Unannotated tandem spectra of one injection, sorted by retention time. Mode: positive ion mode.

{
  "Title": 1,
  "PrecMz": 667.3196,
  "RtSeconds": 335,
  "productMz": [95.0982, 116.9080, 198.9715, 213.0673, 216.9862, 230.1078, 262.3274, 264.1136, 265.1123, 278.9419, 292.1068, 293.1108, 299.2548, 352.9745, 360.1962, 365.9777, 370.9833, 515.2341, 516.2355, 573.1094, 622.0247, 623.0087],
  "rel_int": [72, 72, 102, 139, 183, 93, 70, 927, 183, 86, 999, 134, 331, 85, 84, 87, 234, 132, 77, 82, 384, 72]
}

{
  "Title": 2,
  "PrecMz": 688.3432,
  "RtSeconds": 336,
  "productMz": [116.0694, 131.1178, 164.9373, 183.1493, 184.1516, 211.1431, 212.1469, 229.1597, 241.1541, 250.0566, 268.0717, 299.2586, 326.2004, 335.1479, 336.1529, 363.1425, 364.1457, 368.9323, 460.1859, 559.7733, 593.1584, 599.1606],
  "rel_int": [206, 118, 82, 999, 83, 693, 180, 180, 81, 158, 125, 120, 206, 839, 266, 459, 209, 99, 148, 83, 107, 146]
}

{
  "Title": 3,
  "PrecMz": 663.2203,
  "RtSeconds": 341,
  "productMz": [81.0476, 114.0542, 190.9586, 192.9544, 210.9628, 234.9097, 252.9163, 270.9322, 290.9339, 299.2545, 308.9455, 309.9550, 326.9626, 346.9601, 364.9715, 382.9832, 453.1949, 515.1520, 571.1693, 572.1727, 589.1819, 622.0260],
  "rel_int": [125, 103, 116, 102, 142, 158, 244, 234, 431, 214, 599, 142, 109, 460, 572, 197, 142, 247, 999, 137, 120, 221]
}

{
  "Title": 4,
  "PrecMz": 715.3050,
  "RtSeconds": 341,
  "productMz": [86.0970, 110.0919, 137.1327, 155.0109, 173.0215, 187.1378, 195.0509, 211.1467, 229.1153, 246.1401, 271.1154, 299.2567, 300.2611, 300.3647, 301.8444, 319.0667, 330.9462, 344.1806, 349.9277, 361.2321, 468.7317, 597.1545],
  "rel_int": [131, 111, 122, 236, 379, 115, 151, 124, 113, 111, 116, 999, 338, 139, 111, 118, 144, 139, 111, 113, 122, 135]
}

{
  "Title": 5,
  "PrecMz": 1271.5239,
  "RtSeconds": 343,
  "productMz": [299.2577, 349.0045, 647.2554, 648.2571, 649.2560],
  "rel_int": [71, 135, 999, 340, 80]
}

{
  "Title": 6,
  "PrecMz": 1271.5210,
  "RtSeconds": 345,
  "productMz": [299.2572, 349.0023, 493.2507, 647.2548, 648.2584, 649.2581],
  "rel_int": [54, 101, 43, 999, 336, 78]
}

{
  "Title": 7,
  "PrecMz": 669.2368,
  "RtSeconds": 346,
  "productMz": [116.0755, 120.0843, 129.1014, 198.9740, 216.9868, 278.9433, 291.0197, 297.1610, 299.2558, 352.9769, 384.9139, 423.1897, 424.1971, 439.2065, 502.6636, 515.2316, 559.1902, 577.1849, 622.0189, 623.0402, 651.2023, 669.2375],
  "rel_int": [102, 115, 110, 999, 192, 184, 178, 98, 273, 425, 148, 280, 136, 105, 99, 220, 118, 207, 466, 110, 101, 364]
}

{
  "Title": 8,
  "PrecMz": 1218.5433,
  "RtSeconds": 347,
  "productMz": [198.0496, 216.0609, 278.0194, 291.0054, 299.2571, 300.2600, 301.2653, 309.0106, 327.0202, 515.2159, 533.2203, 551.2408, 576.2640, 594.2792, 595.2811, 596.2842],
  "rel_int": [45, 111, 105, 50, 739, 187, 64, 89, 58, 142, 56, 47, 97, 999, 294, 81]
}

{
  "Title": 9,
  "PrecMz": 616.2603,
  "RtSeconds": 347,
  "productMz": [109.0951, 116.0733, 162.0761, 176.9894, 195.0042, 256.9551, 258.9512, 268.2714, 274.9682, 299.2580, 300.2620, 349.0081, 373.1996, 393.9664, 401.2062, 477.9951, 493.2400, 539.9987, 555.2007, 556.2184, 573.2241, 616.2621],
  "rel_int": [228, 146, 152, 170, 268, 660, 165, 150, 999, 477, 166, 305, 181, 196, 161, 193, 318, 228, 247, 155, 737, 490]
}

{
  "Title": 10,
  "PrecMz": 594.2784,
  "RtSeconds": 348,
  "productMz": [155.0096, 173.0211, 234.9765, 291.0013, 299.2571, 300.2591, 309.0116],
  "rel_int": [99, 48, 117, 63, 999, 230, 65]
}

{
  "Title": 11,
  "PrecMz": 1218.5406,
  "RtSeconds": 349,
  "productMz": [155.0107, 173.0157, 216.0602, 234.9745, 268.2491, 278.0163, 291.0088, 296.0272, 299.2559, 300.2585, 309.0093, 447.6542, 515.2114, 533.2217, 551.2483, 576.2604, 577.2785, 594.2762, 595.2802, 595.6684, 596.2917, 647.2539],
  "rel_int": [95, 62, 114, 90, 64, 106, 100, 52, 988, 209, 110, 51, 117, 141, 113, 62, 91, 999, 266, 56, 91, 63]
}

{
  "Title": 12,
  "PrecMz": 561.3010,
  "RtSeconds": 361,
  "productMz": [95.0905, 97.1053, 98.9846, 107.0516, 123.1252, 129.0570, 138.1425, 155.0080, 156.0092, 159.1131, 173.0230, 226.9782, 243.2312, 267.1140, 299.2558, 300.2628, 301.2581, 313.2068, 327.2238, 330.1802, 367.1652, 423.1157],
  "rel_int": [95, 67, 166, 59, 63, 59, 74, 171, 60, 56, 87, 65, 89, 57, 999, 384, 71, 83, 57, 78, 63, 63]
}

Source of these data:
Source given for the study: environmental samples
Acquired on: maXis
Preparation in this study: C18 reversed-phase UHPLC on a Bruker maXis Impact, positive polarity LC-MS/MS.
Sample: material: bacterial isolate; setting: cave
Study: Cave Bacteria Metabolic Profiling
Accession: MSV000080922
